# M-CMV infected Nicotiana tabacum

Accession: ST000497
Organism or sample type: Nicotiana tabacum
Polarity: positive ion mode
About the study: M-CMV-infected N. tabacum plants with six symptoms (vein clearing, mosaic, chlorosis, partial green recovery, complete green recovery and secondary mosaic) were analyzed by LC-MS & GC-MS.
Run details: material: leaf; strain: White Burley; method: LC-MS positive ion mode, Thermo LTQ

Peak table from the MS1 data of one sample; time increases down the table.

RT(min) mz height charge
0.70 127.1 3.7e4 -
0.70 325.0 3.3e4 1
0.70 114.1 3.3e4 -
0.70 332.2 3.3e4 1
0.70 203.1 3.2e4 -
0.70 261.0 2.9e4 -
0.70 153.2 2.2e4 -
0.70 97.0 2.1e4 -
0.70 258.1 1.9e4 -
0.70 252.1 1.6e4 -
0.70 221.2 1.4e4 -
0.70 275.3 1.3e4 -
0.70 350.1 1.2e4 -
0.70 241.1 1.0e4 -
0.71 180.1 5.9e4 -
0.71 159.1 5.4e4 -
0.71 249.1 2.5e4 -
0.71 220.1 1.7e4 -
0.71 192.2 4.6e4 -
0.71 222.2 3.5e4 -
0.71 101.0 3.1e4 -
0.71 247.2 2.2e4 -
0.71 235.2 1.3e4 -
0.71 396.2 1.2e4 -
0.71 214.1 1.2e4 -
0.72 129.1 4.4e4 -
0.72 269.1 1.4e4 -
0.73 146.1 2.8e4 -
0.73 256.2 1.3e4 -
0.73 375.3 2.7e4 1
0.73 295.4 2.1e4 -
0.73 125.0 1.9e4 -
0.73 110.1 1.4e4 -
0.73 218.2 1.2e4 -
0.73 455.2 1.0e4 1
0.74 337.2 1.1e4 -
0.75 231.0 6.0e4 1
0.75 373.3 4.7e4 -
0.75 532.3 1.9e4 1
0.75 113.0 1.8e4 -
